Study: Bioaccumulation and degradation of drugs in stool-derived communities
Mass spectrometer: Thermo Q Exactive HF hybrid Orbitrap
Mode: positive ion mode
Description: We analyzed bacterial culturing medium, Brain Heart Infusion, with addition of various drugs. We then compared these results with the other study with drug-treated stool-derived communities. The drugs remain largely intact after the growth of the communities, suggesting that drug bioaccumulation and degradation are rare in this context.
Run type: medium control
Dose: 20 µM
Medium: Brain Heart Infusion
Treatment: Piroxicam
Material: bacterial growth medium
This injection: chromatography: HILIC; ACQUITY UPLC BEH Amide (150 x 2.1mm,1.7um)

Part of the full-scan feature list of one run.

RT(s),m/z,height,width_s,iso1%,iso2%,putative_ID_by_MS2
20,144.9822,1.9e8,1,4,45,
20,214.0897,1.2e8,2,10,4,
20,141.9586,1.0e8,1,3,3,
20,113.9639,3.0e7,2,2,2,
20,103.9559,1.6e7,1,-,-,
20,97.9691,1.5e7,2,1,-,
20,121.9663,1.3e7,1,-,-,
20,116.1072,6.4e6,1,-,-,
20,139.9633,6.1e6,2,-,-,
20,123.9645,5.4e6,1,-,-,
21,287.8889,3.5e7,2,7,8,
21,159.9693,2.2e7,2,3,4,
21,305.8995,1.4e7,2,6,11,
21,163.1329,9.2e6,13,9,-,
21,328.9155,2.5e7,3,9,12,
21,180.9899,8.0e6,7,5,-,
21,186.9810,6.6e6,6,5,-,
21,139.9880,6.1e6,5,-,-,
21,138.9954,1.2e7,7,4,22,
22,182.9852,1.3e8,7,4,13,
22,589.3971,1.5e7,2,35,9,C33H57N4OS2+
22,385.2456,4.9e7,2,22,9,C19H37N4S2+
22,132.1020,1.4e7,5,-,-,
23,569.4059,9.3e6,2,34,-,
23,351.2352,4.8e6,2,21,-,
23,87.0445,4.8e6,2,-,-,
24,459.2406,6.0e6,2,-,-,
24,332.0699,1.6e9,2,17,4,C15H14N3O4S+
24,83.0164,1.8e7,2,-,-,
24,83.0180,1.2e7,2,-,-,
24,431.2089,8.0e6,2,-,-,
25,137.1074,1.8e7,2,-,-,C8H13N2+
25,199.1126,5.9e6,2,-,-,
25,390.3214,5.9e6,2,-,-,
25,362.2900,5.7e6,1,-,-,
25,432.2382,5.1e7,2,28,-,
25,415.2116,2.3e7,2,26,-,
25,460.2696,1.2e7,2,-,-,
25,149.1173,4.9e6,1,-,-,
25,109.0763,9.2e7,2,6,-,C6H9N2+
25,121.0684,2.5e7,1,6,6,C5H13OS+
25,123.0919,2.0e7,2,6,-,C7H11N2+
25,461.2947,1.5e7,2,27,-,
25,84.0812,6.8e6,2,-,-,
25,154.9903,5.7e6,6,-,-,
25,193.1701,4.9e6,1,-,-,
26,211.1442,1.1e8,2,11,-,
26,110.0203,3.2e7,2,-,-,
26,328.9156,2.2e7,3,9,11,
26,352.0957,1.3e7,2,17,-,
26,287.8889,1.3e7,3,7,9,
26,102.1281,1.0e7,3,6,-,C6H16N+
26,105.0372,9.6e6,1,6,4,
26,111.0920,7.6e6,2,-,-,
26,265.0973,6.8e6,2,20,-,
26,60.0450,6.3e6,9,-,-,
26,167.1180,6.2e6,3,9,-,
26,180.1020,6.2e6,2,9,-,
26,305.8995,5.3e6,3,9,12,
26,245.1286,6.8e7,2,16,1,
26,197.1286,4.3e7,3,11,-,
26,345.0535,8.1e6,3,17,-,
26,105.0372,1.1e7,2,5,4,
26,144.0479,7.2e6,5,-,-,
26,284.1395,5.8e6,2,-,-,
27,229.1007,2.7e7,2,10,5,C10H17N2O2S+
27,132.1020,1.4e7,19,-,-,C6H14NO2+
27,152.0707,1.1e7,3,8,-,C8H10NO2+
27,156.1020,9.3e6,4,7,-,C8H14NO2+
27,329.0255,5.9e6,3,13,-,
27,165.1024,1.4e7,3,9,-,C9H13N2O+
27,153.1023,1.4e7,6,8,-,C8H13N2O+
27,338.0799,7.9e6,4,14,-,
27,74.0969,7.5e6,3,-,-,
27,114.0916,5.0e6,6,-,-,
28,142.0864,1.0e7,7,8,-,
28,96.0448,6.6e6,3,6,-,
30,98.5124,5.0e6,1,-,-,
30,139.0867,3.2e7,4,-,-,C7H11N2O+
30,241.1547,1.1e7,3,13,-,C12H21N2O3+
30,125.0711,5.3e6,9,7,-,C6H9N2O+
31,202.1439,6.9e6,2,12,-,C10H20NO3+
31,93.0372,1.6e7,3,3,5,
31,110.0203,1.1e7,6,-,-,
32,195.1129,1.2e7,4,11,-,C10H15N2O2+
32,227.1391,7.9e6,4,10,-,C11H19N2O3+
32,98.5124,6.5e6,4,-,-,
32,114.0552,6.4e6,3,6,-,C5H8NO2+
32,309.0870,5.4e6,2,19,-,
32,79.0216,2.6e7,1,-,-,
32,181.0972,5.1e6,4,9,-,C9H13N2O2+
32,86.0605,2.3e7,2,4,-,
32,430.2008,1.0e7,2,20,-,C19H32N3O6S+
33,100.0760,9.6e7,3,5,-,
33,219.9726,5.3e7,3,4,6,
33,178.9461,1.7e7,3,-,-,
33,261.1235,1.2e7,2,13,-,cyclo(tyrosyl-prolyl); C14H16N2O3 [M+H]+
33,118.0865,7.6e6,46,-,-,
33,361.0482,4.7e6,2,17,-,
34,135.4995,7.2e6,2,-,-,
